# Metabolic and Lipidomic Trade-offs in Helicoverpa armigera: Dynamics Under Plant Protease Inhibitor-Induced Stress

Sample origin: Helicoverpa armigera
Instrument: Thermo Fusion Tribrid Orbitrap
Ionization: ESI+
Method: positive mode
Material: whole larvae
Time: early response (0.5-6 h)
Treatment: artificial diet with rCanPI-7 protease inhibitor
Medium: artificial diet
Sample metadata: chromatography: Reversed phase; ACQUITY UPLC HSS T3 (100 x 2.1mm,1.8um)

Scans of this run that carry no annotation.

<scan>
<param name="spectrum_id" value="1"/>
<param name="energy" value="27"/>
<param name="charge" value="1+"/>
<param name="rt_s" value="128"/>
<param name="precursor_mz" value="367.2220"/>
<m_z>293.2087 237.8094 191.1638 144.9798</m_z>
<i>100 77 66 69</i>
</scan>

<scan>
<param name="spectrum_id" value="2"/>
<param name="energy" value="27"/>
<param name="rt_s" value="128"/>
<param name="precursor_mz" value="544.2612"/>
<m_z>544.2625 457.2299 439.2194 337.2715 207.9968 184.0721 120.9654 104.1064 86.0960</m_z>
<i>4 13 5 15 37 100 5 2 2</i>
</scan>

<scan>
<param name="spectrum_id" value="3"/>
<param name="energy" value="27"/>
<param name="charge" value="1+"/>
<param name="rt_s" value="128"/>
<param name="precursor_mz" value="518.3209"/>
<m_z>518.3210 500.3107 184.0722 104.1065 86.0960</m_z>
<i>7 4 100 16 2</i>
</scan>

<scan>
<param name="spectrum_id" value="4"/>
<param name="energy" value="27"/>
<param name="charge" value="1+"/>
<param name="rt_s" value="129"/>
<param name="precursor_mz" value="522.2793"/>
<m_z>350.2666 337.2714 263.2351 245.2247 186.0764 185.0757 184.0721 155.0094 109.1006 106.0493 95.0851 88.0389 81.0695</m_z>
<i>4 100 5 2 7 11 29 4 2 5 4 6 2</i>
</scan>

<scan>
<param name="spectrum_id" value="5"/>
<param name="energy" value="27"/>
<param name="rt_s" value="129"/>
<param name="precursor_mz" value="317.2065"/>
<m_z>317.2065 299.3118 107.0887 106.0856 88.0753</m_z>
<i>100 13 2 8 6</i>
</scan>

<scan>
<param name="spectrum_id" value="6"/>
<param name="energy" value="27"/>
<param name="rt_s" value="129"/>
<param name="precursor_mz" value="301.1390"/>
<m_z>301.1388 283.2806 245.0766 240.2309 101.0783 100.0749</m_z>
<i>56 100 4 2 3 5</i>
</scan>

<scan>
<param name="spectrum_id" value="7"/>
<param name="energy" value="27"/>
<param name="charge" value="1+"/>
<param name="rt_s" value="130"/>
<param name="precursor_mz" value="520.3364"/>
<m_z>184.0725</m_z>
<i>100</i>
</scan>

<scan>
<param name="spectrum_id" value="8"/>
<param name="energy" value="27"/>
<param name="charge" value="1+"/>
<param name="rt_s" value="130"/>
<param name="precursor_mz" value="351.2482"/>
<m_z>351.2481 334.3078 239.1241 153.0877 147.0792</m_z>
<i>100 4 1 1 1</i>
</scan>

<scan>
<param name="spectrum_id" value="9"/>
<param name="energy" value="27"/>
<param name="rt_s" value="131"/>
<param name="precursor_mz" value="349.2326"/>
<m_z>349.2325 249.1447 235.1297 209.1133 167.1066</m_z>
<i>100 4 2 3 3</i>
</scan>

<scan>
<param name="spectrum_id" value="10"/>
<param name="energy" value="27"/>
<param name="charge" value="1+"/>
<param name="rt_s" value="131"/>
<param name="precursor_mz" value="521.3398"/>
<m_z>503.3312 185.0749 184.0728</m_z>
<i>2 25 100</i>
</scan>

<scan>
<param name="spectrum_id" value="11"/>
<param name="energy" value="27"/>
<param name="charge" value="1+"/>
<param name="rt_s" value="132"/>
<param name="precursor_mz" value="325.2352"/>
<m_z>307.2246 293.2090 275.1987 125.0953 107.0850 99.0799 97.1008</m_z>
<i>10 100 4 6 2 4 3</i>
</scan>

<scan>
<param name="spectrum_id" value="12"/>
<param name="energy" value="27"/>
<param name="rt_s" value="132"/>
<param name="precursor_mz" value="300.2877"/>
<m_z>300.2876 282.2771 255.2299 240.2666 148.8624 148.8521 148.8402 148.8275 100.0750 88.0750</m_z>
<i>30 100 2 2 2 3 3 3 8 2</i>
</scan>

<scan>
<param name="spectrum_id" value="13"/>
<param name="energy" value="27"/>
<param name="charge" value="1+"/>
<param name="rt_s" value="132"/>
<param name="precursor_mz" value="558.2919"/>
<m_z>558.2919 499.2187 337.2715 162.9546 86.0960</m_z>
<i>34 99 12 100 36</i>
</scan>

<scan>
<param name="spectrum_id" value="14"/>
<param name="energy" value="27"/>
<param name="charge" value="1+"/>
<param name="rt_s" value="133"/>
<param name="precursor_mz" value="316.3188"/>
<m_z>316.3187 298.3083 106.0857 102.0908 88.0752</m_z>
<i>100 4 4 1 3</i>
</scan>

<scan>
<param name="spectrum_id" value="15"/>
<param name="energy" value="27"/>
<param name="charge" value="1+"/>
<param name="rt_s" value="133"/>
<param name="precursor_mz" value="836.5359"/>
<m_z>543.3227 542.3181 484.2487 483.2449 359.2530 337.2713 184.0720 146.9808 104.1060 86.0960</m_z>
<i>3 85 4 100 7 17 6 43 2 8</i>
</scan>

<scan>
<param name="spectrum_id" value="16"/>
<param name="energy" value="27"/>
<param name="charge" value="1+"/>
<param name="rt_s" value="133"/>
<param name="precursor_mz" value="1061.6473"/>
<m_z>542.3182 483.2450 359.2532 337.2714 198.0878 146.9809 86.0960</m_z>
<i>96 100 7 13 2 34 9</i>
</scan>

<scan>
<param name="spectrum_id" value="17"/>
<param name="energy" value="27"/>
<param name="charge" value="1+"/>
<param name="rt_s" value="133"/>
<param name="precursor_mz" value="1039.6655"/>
<m_z>520.3370 502.3265 184.0723 86.0961</m_z>
<i>18 4 100 2</i>
</scan>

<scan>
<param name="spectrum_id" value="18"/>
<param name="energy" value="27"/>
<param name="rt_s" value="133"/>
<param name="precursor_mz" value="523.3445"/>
<m_z>523.3454 505.3350 338.2749 187.0798 186.0764 185.0757 184.0723 86.0960</m_z>
<i>4 3 7 14 66 54 100 3</i>
</scan>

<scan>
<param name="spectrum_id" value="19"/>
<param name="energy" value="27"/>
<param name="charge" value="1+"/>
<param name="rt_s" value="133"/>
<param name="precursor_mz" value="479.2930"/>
<m_z>338.2750 337.2723 95.0851</m_z>
<i>100 12 2</i>
</scan>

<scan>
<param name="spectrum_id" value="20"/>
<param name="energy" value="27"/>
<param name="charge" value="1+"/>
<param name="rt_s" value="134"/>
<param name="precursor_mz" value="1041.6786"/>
<m_z>542.3184 522.3426 521.3398 520.3365 503.3293 483.2453 186.0764 185.0755 184.0722 86.0960</m_z>
<i>2 6 9 6 2 2 5 18 100 3</i>
</scan>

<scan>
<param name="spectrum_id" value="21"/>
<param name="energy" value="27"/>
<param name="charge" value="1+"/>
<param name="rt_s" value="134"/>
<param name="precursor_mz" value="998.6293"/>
<m_z>521.3398 520.3364 503.3294 185.0755 184.0721</m_z>
<i>9 8 2 11 100</i>
</scan>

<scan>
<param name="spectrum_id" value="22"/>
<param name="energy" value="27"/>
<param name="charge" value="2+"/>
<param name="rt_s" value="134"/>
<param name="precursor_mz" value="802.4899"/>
<m_z>543.3213 542.3181 484.2483 483.2449 359.2535 338.2749 337.2714 173.5009 146.9808 86.0960</m_z>
<i>24 100 17 82 6 2 11 3 32 8</i>
</scan>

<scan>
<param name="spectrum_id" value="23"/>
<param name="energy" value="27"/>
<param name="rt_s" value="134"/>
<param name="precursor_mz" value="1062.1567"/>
<m_z>543.3217 542.3182 484.2485 483.2450 359.2532 337.2715 198.0877 146.9809 86.0960</m_z>
<i>12 90 11 100 7 13 3 41 10</i>
</scan>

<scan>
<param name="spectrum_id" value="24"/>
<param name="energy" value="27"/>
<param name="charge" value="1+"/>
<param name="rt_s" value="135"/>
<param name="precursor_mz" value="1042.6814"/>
<m_z>523.3451 522.3424 521.3395 520.3367 186.0764 185.0756 184.0721 86.0960</m_z>
<i>4 7 8 4 12 24 100 3</i>
</scan>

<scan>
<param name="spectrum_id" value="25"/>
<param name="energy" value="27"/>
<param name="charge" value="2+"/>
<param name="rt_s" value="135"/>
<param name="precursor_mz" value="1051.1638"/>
<m_z>1051.1504 791.4852 790.9861 543.3216 542.3181 520.3363 502.3253 483.2449 337.2717 198.0876 184.0721 146.9808 104.1064 86.0960</m_z>
<i>8 7 8 11 67 35 7 34 7 13 100 7 23 7</i>
</scan>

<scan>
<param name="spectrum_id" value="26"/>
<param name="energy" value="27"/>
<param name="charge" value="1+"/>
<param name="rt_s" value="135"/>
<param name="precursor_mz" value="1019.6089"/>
<m_z>542.3181 483.2449 359.2530 337.2713 184.0721 146.9808 86.0960</m_z>
<i>88 100 7 15 8 38 7</i>
</scan>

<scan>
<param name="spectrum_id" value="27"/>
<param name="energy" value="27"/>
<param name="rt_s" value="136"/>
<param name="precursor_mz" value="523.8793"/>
<m_z>505.3347 339.2872 187.0798 186.0764 185.0757 184.0722 86.0960</m_z>
<i>3 13 15 67 55 100 4</i>
</scan>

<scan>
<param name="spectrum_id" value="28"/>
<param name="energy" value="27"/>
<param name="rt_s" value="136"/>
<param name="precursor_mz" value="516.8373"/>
<m_z>474.1990 473.1951 457.2293 456.1872 455.1866 179.9812 146.9807 108.0660 104.1062 96.0794 78.0760</m_z>
<i>41 100 56 24 44 68 28 13 35 13 13</i>
</scan>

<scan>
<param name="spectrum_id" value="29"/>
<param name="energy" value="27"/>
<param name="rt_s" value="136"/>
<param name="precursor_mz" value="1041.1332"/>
<m_z>521.3402 520.3370 503.3300 502.3265 185.0754 184.0723</m_z>
<i>10 10 2 2 11 100</i>
</scan>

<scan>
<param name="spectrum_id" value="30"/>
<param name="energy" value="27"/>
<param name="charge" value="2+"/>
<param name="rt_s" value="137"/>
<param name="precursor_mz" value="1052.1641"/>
<m_z>1052.1573 791.9894 543.3214 542.3177 521.3395 520.3360 484.2486 483.2446 198.0874 185.0758 184.0720 146.9807 104.1064 86.0959</m_z>
<i>11 9 31 52 16 25 16 31 17 9 100 13 38 11</i>
</scan>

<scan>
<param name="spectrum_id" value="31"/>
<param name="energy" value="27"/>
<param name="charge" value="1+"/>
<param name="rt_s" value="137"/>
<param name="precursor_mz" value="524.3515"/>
<m_z>352.2823 339.2870 265.2509 187.0798 186.0764 185.0756 184.0721 135.1160 95.0851</m_z>
<i>2 100 3 8 19 12 19 2 2</i>
</scan>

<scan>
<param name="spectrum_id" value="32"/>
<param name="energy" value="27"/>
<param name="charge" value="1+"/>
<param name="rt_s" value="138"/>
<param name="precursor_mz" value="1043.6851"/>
<m_z>523.3448 522.3423 521.3395 520.3359 502.3255 187.0802 186.0764 185.0756 184.0720 86.0960</m_z>
<i>3 5 3 8 2 2 11 16 100 3</i>
</scan>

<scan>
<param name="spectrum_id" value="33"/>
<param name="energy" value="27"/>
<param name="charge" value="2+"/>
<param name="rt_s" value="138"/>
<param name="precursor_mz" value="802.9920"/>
<m_z>544.3248 543.3210 542.3181 542.2715 485.2518 484.2484 483.2845 483.2447 359.2533 338.2745 337.2719 173.4973 146.9808 86.0958</m_z>
<i>8 62 100 5 4 43 4 79 10 6 15 10 49 10</i>
</scan>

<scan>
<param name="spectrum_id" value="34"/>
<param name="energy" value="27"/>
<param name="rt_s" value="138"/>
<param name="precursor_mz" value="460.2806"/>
<m_z>407.6095 407.5779 407.5454 352.8276 272.6089 263.2350 245.2240 227.3139 173.5042 173.4949 164.7253 161.6354 155.3105 97.5572</m_z>
<i>32 35 29 26 26 34 29 33 100 47 27 32 25 26</i>
</scan>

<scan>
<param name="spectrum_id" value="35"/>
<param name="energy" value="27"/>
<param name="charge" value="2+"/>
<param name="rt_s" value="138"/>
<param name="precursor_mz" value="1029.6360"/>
<m_z>1039.6625 543.3214 542.3181 521.3397 520.3361 502.3256 484.2483 483.2441 337.2721 184.0721 173.5009 146.9809 104.1064 86.0961</m_z>
<i>5 6 74 5 34 4 3 28 3 100 6 6 6 3</i>
</scan>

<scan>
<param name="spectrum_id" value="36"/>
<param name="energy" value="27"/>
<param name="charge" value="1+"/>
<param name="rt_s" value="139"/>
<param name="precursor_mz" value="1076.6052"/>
<m_z>337.2713 148.8470</m_z>
<i>100 3</i>
</scan>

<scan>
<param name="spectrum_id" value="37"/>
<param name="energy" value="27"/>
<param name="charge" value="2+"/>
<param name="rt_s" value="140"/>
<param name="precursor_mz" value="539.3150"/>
<m_z>682.2734 539.3093 509.7732 502.3269 502.2586 371.1777 338.2750 337.2710 240.0981 184.0721 173.5059 173.4962 104.1064 86.0959</m_z>
<i>26 42 11 13 11 18 12 49 53 14 17 29 100 19</i>
</scan>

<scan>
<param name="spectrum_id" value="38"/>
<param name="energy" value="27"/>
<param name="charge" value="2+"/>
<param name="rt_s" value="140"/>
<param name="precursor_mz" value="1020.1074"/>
<m_z>543.3215 542.3182 484.2485 483.2450 359.2534 337.2713 184.0722 146.9809 86.0960</m_z>
<i>12 100 4 45 2 3 6 9 3</i>
</scan>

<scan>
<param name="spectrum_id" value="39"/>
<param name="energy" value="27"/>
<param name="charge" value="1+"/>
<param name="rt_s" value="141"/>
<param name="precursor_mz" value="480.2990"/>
<m_z>339.2777 338.2750 337.2716 308.2929 95.0851 81.0695</m_z>
<i>100 21 27 22 3 3</i>
</scan>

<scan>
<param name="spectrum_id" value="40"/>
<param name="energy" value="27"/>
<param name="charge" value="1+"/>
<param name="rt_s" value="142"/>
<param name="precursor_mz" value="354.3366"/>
<m_z>354.3341 336.3236 301.1169 209.1153 106.0854 103.0745 102.0906 95.0850 88.0750</m_z>
<i>100 3 1 1 2 2 1 1 2</i>
</scan>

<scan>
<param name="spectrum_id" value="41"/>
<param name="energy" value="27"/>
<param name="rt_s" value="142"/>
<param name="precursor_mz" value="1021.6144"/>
<m_z>544.3245 543.3215 542.3184 485.2509 484.2853 484.2482 483.2451 359.2542 338.2755 337.2719 184.0722 147.9839 146.9809 86.0958</m_z>
<i>64 75 69 50 7 100 91 9 15 17 51 7 83 18</i>
</scan>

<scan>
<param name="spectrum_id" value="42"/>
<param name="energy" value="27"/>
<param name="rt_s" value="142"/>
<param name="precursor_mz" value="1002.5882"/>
<m_z>521.3388 483.3234 340.2909 339.2862 338.2748 337.2713 186.0760 185.0753 184.0721 148.8469 148.8359</m_z>
<i>3 2 4 5 77 100 2 5 35 3 3</i>
</scan>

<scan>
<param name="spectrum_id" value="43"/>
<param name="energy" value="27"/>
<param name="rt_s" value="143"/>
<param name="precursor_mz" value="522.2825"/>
<m_z>504.3324 186.0764 185.0755 184.0724 86.0960</m_z>
<i>3 28 41 100 2</i>
</scan>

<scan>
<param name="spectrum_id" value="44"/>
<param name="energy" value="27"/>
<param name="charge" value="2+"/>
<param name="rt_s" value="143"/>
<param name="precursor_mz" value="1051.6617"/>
<m_z>1051.6527 791.9867 791.4871 543.3218 542.3184 531.8226 521.3402 520.3364 483.2452 198.0875 184.0720 146.9808 104.1064 86.0959</m_z>
<i>10 8 13 22 60 10 11 24 36 22 100 13 41 9</i>
</scan>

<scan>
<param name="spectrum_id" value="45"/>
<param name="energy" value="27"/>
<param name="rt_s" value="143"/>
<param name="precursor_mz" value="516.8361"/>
<m_z>474.2000 473.1949 457.2296 456.1884 455.1843 366.4442 319.1936 303.8559 264.2419 179.9813 146.9809 104.1059 90.9677</m_z>
<i>27 100 29 12 62 11 21 9 9 55 14 10 9</i>
</scan>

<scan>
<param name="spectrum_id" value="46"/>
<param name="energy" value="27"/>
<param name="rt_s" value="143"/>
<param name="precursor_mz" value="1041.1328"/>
<m_z>521.3401 520.3368 503.3296 502.3264 185.0755 184.0723 86.0961</m_z>
<i>11 10 2 2 11 100 2</i>
</scan>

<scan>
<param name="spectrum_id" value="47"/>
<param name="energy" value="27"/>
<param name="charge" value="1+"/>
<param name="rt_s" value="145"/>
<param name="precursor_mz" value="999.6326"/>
<m_z>522.3423 522.2530 521.3395 520.3363 503.3293 337.2713 186.0763 185.0755 184.0721 104.1064</m_z>
<i>8 4 11 7 3 5 6 19 100 4</i>
</scan>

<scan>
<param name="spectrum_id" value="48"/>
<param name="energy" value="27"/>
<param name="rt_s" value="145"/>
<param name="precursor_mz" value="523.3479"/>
<m_z>523.3450 505.3344 338.2749 187.0798 186.0764 185.0756 184.0722 105.1098 104.1064 86.0960</m_z>
<i>7 5 5 14 63 54 100 3 7 3</i>
</scan>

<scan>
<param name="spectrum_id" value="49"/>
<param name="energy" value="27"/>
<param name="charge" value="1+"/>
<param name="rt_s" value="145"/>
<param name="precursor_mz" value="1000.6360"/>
<m_z>523.3440 523.2559 522.3419 522.2523 521.3395 520.3363 504.3321 338.2743 337.2711 186.0763 185.0754 184.0720 104.1064 86.0959</m_z>
<i>6 3 9 3 10 6 3 5 7 13 27 100 5 3</i>
</scan>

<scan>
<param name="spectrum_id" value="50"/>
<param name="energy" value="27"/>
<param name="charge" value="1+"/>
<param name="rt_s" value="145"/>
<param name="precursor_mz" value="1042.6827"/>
<m_z>542.3172 523.3450 522.3423 521.3397 520.3359 503.3292 484.2480 483.2443 186.0763 185.0756 184.0720 146.9808 104.1064 86.0960</m_z>
<i>4 5 9 10 6 3 3 4 13 24 100 3 7 3</i>
</scan>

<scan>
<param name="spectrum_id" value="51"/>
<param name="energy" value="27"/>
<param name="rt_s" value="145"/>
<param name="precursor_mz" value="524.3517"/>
<m_z>352.2821 339.2869 265.2507 186.0764 185.0756 184.0721 95.0851</m_z>
<i>2 100 3 5 3 5 2</i>
</scan>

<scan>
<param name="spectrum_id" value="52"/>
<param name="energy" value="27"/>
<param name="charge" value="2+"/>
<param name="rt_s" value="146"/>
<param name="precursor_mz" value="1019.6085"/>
<m_z>542.3178 483.2447 337.2710 184.0720 146.9807 104.1063 86.0959</m_z>
<i>100 46 2 5 7 9 3</i>
</scan>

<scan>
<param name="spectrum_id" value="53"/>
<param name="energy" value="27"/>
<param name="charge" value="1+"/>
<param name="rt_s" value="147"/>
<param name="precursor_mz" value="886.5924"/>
<m_z>337.2713</m_z>
<i>100</i>
</scan>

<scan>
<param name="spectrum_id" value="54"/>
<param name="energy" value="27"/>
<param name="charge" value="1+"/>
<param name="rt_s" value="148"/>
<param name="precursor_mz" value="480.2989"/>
<m_z>339.2777 338.2749 337.2716 308.2930 95.0851 81.0695</m_z>
<i>100 21 26 29 3 3</i>
</scan>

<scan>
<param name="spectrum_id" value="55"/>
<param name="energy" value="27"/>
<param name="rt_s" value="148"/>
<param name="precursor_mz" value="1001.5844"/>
<m_z>522.3409 521.3381 520.3353 482.3198 478.2891 460.2787 339.2874 337.2712 186.0762 185.0757 184.0720 104.1063</m_z>
<i>3 2 6 4 5 3 7 100 5 5 31 8</i>
</scan>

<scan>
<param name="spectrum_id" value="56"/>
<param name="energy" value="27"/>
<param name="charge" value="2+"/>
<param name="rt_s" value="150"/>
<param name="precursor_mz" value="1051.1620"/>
<m_z>1051.1573 543.3243 542.3178 534.3538 521.3423 520.3363 502.3251 484.2507 483.2446 198.0881 184.0721 173.5005 104.1064 86.0961</m_z>
<i>6 9 65 8 9 51 15 6 30 9 68 17 100 9</i>
</scan>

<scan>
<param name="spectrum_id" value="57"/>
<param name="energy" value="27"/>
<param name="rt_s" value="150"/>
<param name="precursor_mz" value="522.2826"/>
<m_z>504.3324 337.2716 186.0765 185.0757 184.0723 105.1098 104.1065 86.0960</m_z>
<i>12 3 27 40 100 10 30 3</i>
</scan>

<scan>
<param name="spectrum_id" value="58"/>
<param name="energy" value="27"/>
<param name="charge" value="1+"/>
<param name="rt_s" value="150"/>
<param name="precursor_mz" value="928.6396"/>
<m_z>520.3360 502.3256 184.0721 104.1064 86.0959</m_z>
<i>43 13 100 26 3</i>
</scan>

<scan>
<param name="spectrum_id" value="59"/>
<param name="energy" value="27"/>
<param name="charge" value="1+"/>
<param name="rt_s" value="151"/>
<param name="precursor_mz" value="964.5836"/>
<m_z>542.3181 478.2901 460.2794 337.2713 306.2772 263.2348 104.1062</m_z>
<i>2 5 4 100 2 2 2</i>
</scan>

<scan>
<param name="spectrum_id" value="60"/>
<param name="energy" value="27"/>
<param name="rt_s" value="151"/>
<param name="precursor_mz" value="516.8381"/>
<m_z>474.2007 473.1949 457.2315 456.1901 455.1842 292.1743 215.1081 179.9814 104.1064</m_z>
<i>35 100 43 31 62 11 10 21 17</i>
</scan>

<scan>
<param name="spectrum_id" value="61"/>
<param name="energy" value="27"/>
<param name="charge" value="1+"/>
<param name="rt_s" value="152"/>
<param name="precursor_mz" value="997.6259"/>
<m_z>520.3364 502.3260 184.0721 104.1065 86.0960</m_z>
<i>56 13 100 26 3</i>
</scan>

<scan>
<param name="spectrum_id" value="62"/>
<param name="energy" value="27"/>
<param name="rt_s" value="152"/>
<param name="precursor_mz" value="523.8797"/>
<m_z>505.3349 352.2823 339.2870 265.2510 187.0800 186.0765 185.0757 184.0722 155.0094 106.1100 105.1098 104.1065 88.0389 86.0960</m_z>
<i>9 2 100 3 9 40 34 61 3 2 12 24 3 3</i>
</scan>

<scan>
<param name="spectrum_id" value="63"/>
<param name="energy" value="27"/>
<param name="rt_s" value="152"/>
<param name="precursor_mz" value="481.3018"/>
<m_z>340.2804 339.2776 338.2747 337.2717 309.2961 308.2928 307.2805 264.2387 121.1004 110.1037 109.1004 96.0882 95.0849 81.0693</m_z>
<i>100 27 64 9 62 10 4 3 2 2 2 3 3 3</i>
</scan>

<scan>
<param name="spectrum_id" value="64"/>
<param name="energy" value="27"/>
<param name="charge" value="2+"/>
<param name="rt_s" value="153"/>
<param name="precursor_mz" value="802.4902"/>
<m_z>543.3214 542.3182 484.2484 483.2449 359.2526 337.2715 184.0719 173.4989 146.9808 105.1095 104.1064 86.0960</m_z>
<i>26 100 19 97 2 4 2 4 17 2 58 7</i>
</scan>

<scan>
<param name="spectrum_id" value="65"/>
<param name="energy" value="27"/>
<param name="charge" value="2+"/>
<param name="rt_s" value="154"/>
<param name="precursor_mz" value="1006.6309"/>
<m_z>543.3212 542.3182 520.3364 502.3260 483.2451 184.0721 173.5031 146.9807 104.1064 86.0959</m_z>
<i>4 22 100 12 16 82 4 2 30 3</i>
</scan>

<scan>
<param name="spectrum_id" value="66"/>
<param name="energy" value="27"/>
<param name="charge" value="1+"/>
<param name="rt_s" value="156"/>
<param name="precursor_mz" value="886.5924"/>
<m_z>542.3190 483.2451 478.2902 460.2799 337.2715 306.2769 263.2355 216.0612 104.1061</m_z>
<i>6 8 5 5 100 2 3 2 3</i>
</scan>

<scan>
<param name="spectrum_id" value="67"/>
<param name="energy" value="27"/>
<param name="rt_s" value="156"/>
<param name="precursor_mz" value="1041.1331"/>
<m_z>542.3186 521.3398 520.3365 503.3292 502.3260 483.2452 185.0756 184.0722 105.1098 104.1065 86.0960</m_z>
<i>4 34 33 7 7 6 11 100 3 31 3</i>
</scan>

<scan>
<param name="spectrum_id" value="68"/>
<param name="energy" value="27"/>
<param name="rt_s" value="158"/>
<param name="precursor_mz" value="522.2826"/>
<m_z>504.3324 337.2716 186.0764 185.0756 184.0723 105.1098 104.1065 86.0960</m_z>
<i>12 4 28 40 100 10 31 3</i>
</scan>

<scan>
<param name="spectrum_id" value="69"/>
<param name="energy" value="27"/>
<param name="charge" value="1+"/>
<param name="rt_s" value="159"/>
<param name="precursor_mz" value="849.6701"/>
<m_z>520.3362 502.3257 184.0721 104.1064 86.0960</m_z>
<i>45 12 100 23 2</i>
</scan>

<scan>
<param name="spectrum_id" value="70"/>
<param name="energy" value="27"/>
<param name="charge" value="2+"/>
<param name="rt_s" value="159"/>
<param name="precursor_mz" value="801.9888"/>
<m_z>543.3208 542.3180 484.2486 483.2449 359.2525 337.2710 184.0721 173.4980 146.9808 104.1064 86.0960</m_z>
<i>10 100 6 82 3 6 2 10 16 40 6</i>
</scan>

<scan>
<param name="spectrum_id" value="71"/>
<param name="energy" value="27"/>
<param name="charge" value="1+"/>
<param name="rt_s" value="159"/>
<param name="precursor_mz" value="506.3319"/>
<m_z>489.3004 433.2378 432.2350 377.1755 376.1727 375.1693 365.2658 334.3091 321.1132 320.1105 184.0722 155.0092 105.0692 88.0389</m_z>
<i>46 83 27 100 71 12 24 3 6 4 4 3 4 5</i>
</scan>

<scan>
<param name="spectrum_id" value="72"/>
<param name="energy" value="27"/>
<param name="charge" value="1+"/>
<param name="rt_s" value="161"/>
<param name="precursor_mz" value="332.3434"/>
<m_z>332.3407 314.3306 107.0890 106.0857 88.0753</m_z>
<i>100 3 1 1 1</i>
</scan>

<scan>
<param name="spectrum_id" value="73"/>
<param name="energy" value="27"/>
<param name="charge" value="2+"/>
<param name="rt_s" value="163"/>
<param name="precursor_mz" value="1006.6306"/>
<m_z>1231.3223 1190.5271 955.0833 543.3239 542.3165 520.3823 520.3364 502.3246 483.2450 409.1550 184.0721 173.4975 104.1064 103.6491</m_z>
<i>2 2 3 3 10 3 96 12 7 3 100 7 23 2</i>
</scan>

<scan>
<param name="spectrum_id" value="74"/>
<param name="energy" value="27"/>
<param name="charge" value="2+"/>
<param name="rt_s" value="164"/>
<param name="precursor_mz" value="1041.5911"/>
<m_z>543.3226 542.3181 522.3420 522.2536 521.3388 520.3365 484.2478 483.2450 185.0759 184.0721 173.5017 146.9808 104.1064 86.0959</m_z>
<i>7 100 13 7 18 15 4 56 6 41 11 7 27 5</i>
</scan>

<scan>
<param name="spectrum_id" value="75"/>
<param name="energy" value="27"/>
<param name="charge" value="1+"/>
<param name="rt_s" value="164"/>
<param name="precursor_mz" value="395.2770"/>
<m_z>395.2740 228.2024 227.1993</m_z>
<i>100 5 2</i>
</scan>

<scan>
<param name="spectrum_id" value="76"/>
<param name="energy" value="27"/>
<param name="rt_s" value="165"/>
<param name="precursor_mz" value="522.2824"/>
<m_z>504.3324 461.2012 337.2716 186.0764 185.0757 184.0723 105.1098 104.1065 86.0960</m_z>
<i>9 3 7 27 39 100 7 21 3</i>
</scan>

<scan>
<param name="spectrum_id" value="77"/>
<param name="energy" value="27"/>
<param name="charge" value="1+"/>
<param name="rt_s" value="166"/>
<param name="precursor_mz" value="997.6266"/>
<m_z>520.3361 502.3259 184.0721 104.1064 86.0960</m_z>
<i>38 10 100 16 2</i>
</scan>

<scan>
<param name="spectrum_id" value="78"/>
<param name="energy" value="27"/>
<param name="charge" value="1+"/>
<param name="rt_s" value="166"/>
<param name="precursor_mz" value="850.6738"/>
<m_z>791.4418 667.4504 521.3389 520.3366 510.2830 509.2762 503.3307 502.3272 483.2456 185.0758 184.0721 146.9807 104.1064 86.0958</m_z>
<i>4 10 17 15 2 3 6 4 4 10 100 2 16 2</i>
</scan>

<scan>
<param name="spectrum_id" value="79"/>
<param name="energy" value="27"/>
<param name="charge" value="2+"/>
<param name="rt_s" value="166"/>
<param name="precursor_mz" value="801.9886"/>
<m_z>758.1907 543.3223 542.3179 484.2483 483.2449 407.9990 366.8618 337.2708 184.0718 173.5038 173.4947 146.9809 104.1064 86.0957</m_z>
<i>4 13 100 11 96 5 4 8 6 13 5 19 33 7</i>
</scan>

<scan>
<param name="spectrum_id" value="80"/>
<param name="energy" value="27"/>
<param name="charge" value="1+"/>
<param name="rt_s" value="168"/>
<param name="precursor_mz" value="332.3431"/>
<m_z>332.3407 314.3305 107.0889 106.0857 88.0752</m_z>
<i>100 3 1 1 1</i>
</scan>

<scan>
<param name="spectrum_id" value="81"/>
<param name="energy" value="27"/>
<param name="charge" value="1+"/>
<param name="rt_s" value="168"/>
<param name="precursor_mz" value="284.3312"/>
<m_z>284.3291 284.2923</m_z>
<i>100 1</i>
</scan>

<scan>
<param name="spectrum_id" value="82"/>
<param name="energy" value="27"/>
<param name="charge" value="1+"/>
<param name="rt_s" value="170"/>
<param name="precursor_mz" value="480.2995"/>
<m_z>339.2777 338.2750 337.2714 308.2930 95.0851 81.0693</m_z>
<i>100 23 29 34 4 2</i>
</scan>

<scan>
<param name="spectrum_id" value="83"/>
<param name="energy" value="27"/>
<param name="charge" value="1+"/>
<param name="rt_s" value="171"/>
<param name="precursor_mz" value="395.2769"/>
<m_z>395.2740 228.2024 227.1989</m_z>
<i>100 3 1</i>
</scan>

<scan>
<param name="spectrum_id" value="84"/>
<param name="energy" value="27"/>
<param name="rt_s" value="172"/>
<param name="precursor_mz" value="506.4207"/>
<m_z>506.4169 489.3006 433.2378 432.2351 377.1754 376.1727 375.1694 365.2659 321.1136 320.1103 305.2092 228.2306 219.1728 184.0719</m_z>
<i>100 9 20 6 26 16 3 2 2 2 2 38 10 1</i>
</scan>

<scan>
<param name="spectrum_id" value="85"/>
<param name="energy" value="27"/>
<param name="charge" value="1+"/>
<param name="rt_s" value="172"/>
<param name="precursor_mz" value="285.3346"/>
<m_z>285.3325 173.5029 165.0897</m_z>
<i>100 1 1</i>
</scan>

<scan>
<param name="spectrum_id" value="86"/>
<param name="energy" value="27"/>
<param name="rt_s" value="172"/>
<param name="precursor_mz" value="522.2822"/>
<m_z>504.3320 461.2009 337.2713 186.0764 185.0756 184.0721 105.1097 104.1064 86.0960</m_z>
<i>9 4 10 27 39 100 7 21 3</i>
</scan>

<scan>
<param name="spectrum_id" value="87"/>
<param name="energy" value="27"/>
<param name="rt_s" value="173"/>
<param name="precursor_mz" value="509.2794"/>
<m_z>509.2757 491.3287 453.2123 337.2714 185.0756 184.0721 105.1098 104.1064</m_z>
<i>100 4 3 2 12 45 2 11</i>
</scan>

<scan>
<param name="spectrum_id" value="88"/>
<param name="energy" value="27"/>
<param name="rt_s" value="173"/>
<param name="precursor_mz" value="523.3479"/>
<m_z>523.3438 505.3346 462.2041 359.1811 338.2749 337.2708 187.0800 186.0764 185.0757 184.0721 167.9785 105.1098 104.1065 86.0959</m_z>
<i>18 10 7 2 21 5 12 62 52 100 3 10 23 5</i>
</scan>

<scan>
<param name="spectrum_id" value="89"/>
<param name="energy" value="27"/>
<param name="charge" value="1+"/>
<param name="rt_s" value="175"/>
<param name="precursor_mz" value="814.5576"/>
<m_z>518.3183 459.2452 313.2716 146.9809 86.0960</m_z>
<i>97 100 18 33 8</i>
</scan>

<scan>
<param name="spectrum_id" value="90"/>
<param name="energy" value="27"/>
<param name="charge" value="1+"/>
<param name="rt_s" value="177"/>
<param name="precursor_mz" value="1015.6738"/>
<m_z>520.3343 519.3211 518.3183 502.3259 496.3364 478.3244 461.2505 460.2484 459.2452 184.0721 146.9809 104.1064 86.0960</m_z>
<i>17 10 10 3 10 3 4 8 11 100 7 7 4</i>
</scan>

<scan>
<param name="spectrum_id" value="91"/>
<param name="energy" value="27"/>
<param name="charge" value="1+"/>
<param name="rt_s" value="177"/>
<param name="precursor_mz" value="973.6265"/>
<m_z>496.3363 478.3251 184.0720 104.1062 86.0957</m_z>
<i>17 4 100 2 2</i>
</scan>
